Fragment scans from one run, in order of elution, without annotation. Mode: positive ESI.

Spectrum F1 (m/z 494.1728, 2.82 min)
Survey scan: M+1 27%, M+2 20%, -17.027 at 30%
strong (>30%): 147.9406 156.0074 256.9227 281.1775

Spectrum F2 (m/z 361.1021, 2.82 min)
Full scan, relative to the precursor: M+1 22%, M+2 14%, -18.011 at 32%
strong (>30%): 231.1357 277.0083 279.0146 280.8216

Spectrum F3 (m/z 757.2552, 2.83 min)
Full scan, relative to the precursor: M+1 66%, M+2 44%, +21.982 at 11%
strong (>30%): 59.0612
medium (5-30%): 53.9760 135.1365 187.1447 213.8465 576.2183 693.2203

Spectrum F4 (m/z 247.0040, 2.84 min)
strong (>30%): 104.9926 124.0870 182.0509
medium (5-30%): 51.0719 55.8995 62.0049 79.0121 180.0358

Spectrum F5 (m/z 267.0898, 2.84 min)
strong (>30%): 59.2874 59.5406 70.4924 105.6895 143.9700 146.4725 146.4849 162.1857 178.7139 250.0595

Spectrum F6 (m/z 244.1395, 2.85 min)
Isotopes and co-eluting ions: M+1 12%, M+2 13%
strong (>30%): 119.0191 137.0295 142.0350 161.0658 179.0763
medium (5-30%): 101.0087 160.0454 184.0822
weak (<5%): 161.0413 202.0920

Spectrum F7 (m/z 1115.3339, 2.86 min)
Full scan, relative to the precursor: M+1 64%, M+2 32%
strong (>30%): 78.8832 117.0289 200.9590 209.1734 314.8620 393.1534 730.3016 745.1844 954.2678

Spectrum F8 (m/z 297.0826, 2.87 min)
strong (>30%): 281.0527 283.0303
medium (5-30%): 91.0580 225.0427 253.7339 256.2638 266.9986

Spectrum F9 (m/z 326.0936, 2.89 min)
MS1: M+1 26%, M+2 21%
strong (>30%): 261.0310
medium (5-30%): 53.9798 72.9588 164.9055 231.9670 294.7589 303.3046

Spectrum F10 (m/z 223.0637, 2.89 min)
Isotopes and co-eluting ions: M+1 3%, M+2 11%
strong (>30%): 223.0635
medium (5-30%): 91.0580 110.9834 115.0923 207.0330

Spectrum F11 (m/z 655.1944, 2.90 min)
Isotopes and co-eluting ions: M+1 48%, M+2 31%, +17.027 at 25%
strong (>30%): 91.0579 165.1833 167.0557 490.0007
medium (5-30%): 411.9647

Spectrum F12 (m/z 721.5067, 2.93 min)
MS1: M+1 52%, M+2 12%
strong (>30%): 59.0613
medium (5-30%): 80.0082 96.9491 97.1047 108.9741 111.8634 166.9863 184.1197 382.1677

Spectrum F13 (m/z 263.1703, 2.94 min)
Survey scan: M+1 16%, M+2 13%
strong (>30%): 119.0192 137.0295 161.0659 179.0763
medium (5-30%): 101.0089 161.0404 179.0530
weak (<5%): 203.1127

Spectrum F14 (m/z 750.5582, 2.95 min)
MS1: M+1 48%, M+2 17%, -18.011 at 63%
strong (>30%): 77.9117 88.1128 94.0255 208.1186 305.8359 343.6996 571.8362 641.4511

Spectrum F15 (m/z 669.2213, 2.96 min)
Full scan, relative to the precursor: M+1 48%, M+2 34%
strong (>30%): 59.0612
medium (5-30%): 91.0578 228.0060 484.4047

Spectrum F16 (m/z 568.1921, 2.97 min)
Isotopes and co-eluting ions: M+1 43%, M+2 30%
strong (>30%): 59.4357 63.7945 80.2716 88.2954 104.3413 161.7889 395.3866 431.9439

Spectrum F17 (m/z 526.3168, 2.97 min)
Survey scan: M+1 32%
strong (>30%): 81.9458 101.9051 103.1189 182.9244 193.9696 195.1910 209.1177

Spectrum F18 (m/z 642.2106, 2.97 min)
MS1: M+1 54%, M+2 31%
strong (>30%): 76.7617 90.5727 151.9332 154.3573 216.5231 258.4574 485.7052 628.1861

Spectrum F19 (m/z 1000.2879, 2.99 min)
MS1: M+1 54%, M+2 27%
strong (>30%): 91.0579 113.9072 227.0637 238.9274 254.1177 299.0624 355.0683

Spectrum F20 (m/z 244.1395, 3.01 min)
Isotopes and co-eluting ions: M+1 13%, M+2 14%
strong (>30%): 119.0191 137.0295 142.0349 161.0658 179.0763
medium (5-30%): 101.0088 160.0454 161.0429 184.0815
weak (<5%): 124.0248

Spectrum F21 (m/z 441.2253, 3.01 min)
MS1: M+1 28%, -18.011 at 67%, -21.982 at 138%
strong (>30%): 54.0580 74.0414 164.9351 187.1323 441.2229

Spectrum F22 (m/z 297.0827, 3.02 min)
strong (>30%): 256.2630 281.0496 283.0305
medium (5-30%): 55.9729 57.9253 91.0580 104.9562 225.0426 227.0219 262.1395 266.9999

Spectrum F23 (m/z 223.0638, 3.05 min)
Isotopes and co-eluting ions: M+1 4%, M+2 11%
strong (>30%): 223.0634
medium (5-30%): 69.9262 199.7907 207.0316

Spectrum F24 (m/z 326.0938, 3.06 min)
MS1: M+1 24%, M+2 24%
strong (>30%): 261.0308
medium (5-30%): 50.5266 54.2493 108.1193 150.4823 151.2760

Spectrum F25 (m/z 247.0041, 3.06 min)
strong (>30%): 104.9924 121.9936 124.0872 140.0039 145.0094 163.0201 164.0404 182.0512 205.9878
medium (5-30%): 53.9005 170.0571 182.0252 228.1747

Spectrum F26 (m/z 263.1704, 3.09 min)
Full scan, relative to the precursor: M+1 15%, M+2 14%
strong (>30%): 119.0192 137.0296 161.0658 179.0763
medium (5-30%): 101.0088 161.0402 179.0525 203.1129
weak (<5%): 221.1236

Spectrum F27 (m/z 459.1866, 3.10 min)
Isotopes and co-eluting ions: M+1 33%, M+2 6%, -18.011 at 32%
strong (>30%): 51.4252 53.2263 62.5599 65.6238 68.3379 74.8439 143.4155 152.6188 361.1460

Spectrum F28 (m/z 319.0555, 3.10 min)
strong (>30%): 63.4954 68.8817 91.5805 204.1971 223.6538

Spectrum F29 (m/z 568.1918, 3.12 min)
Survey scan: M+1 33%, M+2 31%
strong (>30%): 62.0920 70.8962 93.9358 117.9842 406.1818

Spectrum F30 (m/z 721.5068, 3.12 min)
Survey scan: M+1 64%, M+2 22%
strong (>30%): 59.0614 106.0189 176.1362 369.2547

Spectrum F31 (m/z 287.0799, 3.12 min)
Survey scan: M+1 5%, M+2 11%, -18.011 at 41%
strong (>30%): 86.8840 179.9534 263.0287
medium (5-30%): 53.0347 54.0208

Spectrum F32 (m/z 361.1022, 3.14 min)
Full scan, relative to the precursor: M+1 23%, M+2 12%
strong (>30%): 258.9978 277.0073
medium (5-30%): 61.9830 70.9941 227.8969 295.9792 297.0699

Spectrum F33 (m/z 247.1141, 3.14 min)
strong (>30%): 104.9931 121.9934 124.0872 140.0043 163.0205 182.0260 182.0511 205.9878
medium (5-30%): 54.9025 123.0468 145.0096 205.0043

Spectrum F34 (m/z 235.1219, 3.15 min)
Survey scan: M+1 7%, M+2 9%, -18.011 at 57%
strong (>30%): 52.2150 61.6857 68.5488 119.9659 130.5629 198.1445 202.9526

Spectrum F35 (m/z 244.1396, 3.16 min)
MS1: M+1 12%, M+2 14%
strong (>30%): 119.0192 137.0296 142.0350 160.0455 161.0659 179.0764
medium (5-30%): 101.0087 161.0414 179.0539 184.0819

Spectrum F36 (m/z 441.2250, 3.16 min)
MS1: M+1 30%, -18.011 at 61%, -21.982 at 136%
strong (>30%): 87.9220 125.9879 253.1140 268.2021 441.2229

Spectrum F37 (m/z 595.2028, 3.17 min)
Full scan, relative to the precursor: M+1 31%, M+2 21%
strong (>30%): 59.0613 78.0539 123.9492 184.9214 200.9408 524.4507 563.9706

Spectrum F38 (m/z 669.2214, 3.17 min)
strong (>30%): 59.0613 136.0849 199.9070 231.7410 261.3206 419.0006 441.2140 489.3764

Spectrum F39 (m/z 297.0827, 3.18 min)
strong (>30%): 256.2635 283.0296
medium (5-30%): 59.0722 91.0579 225.0432 266.9991 281.0508

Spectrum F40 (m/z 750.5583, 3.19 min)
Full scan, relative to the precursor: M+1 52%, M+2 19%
strong (>30%): 88.1127 508.6494
medium (5-30%): 67.5287 373.1570

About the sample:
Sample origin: Homo sapiens
Instrument: Thermo Scientific Q Exactive Orbitrap
Material: cerebrospinal fluid
Clinical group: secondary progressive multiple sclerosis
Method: lipidomics positive mode
Time: 6 months after transplantation
Treatment: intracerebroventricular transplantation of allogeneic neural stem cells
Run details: time group: FU6
Project: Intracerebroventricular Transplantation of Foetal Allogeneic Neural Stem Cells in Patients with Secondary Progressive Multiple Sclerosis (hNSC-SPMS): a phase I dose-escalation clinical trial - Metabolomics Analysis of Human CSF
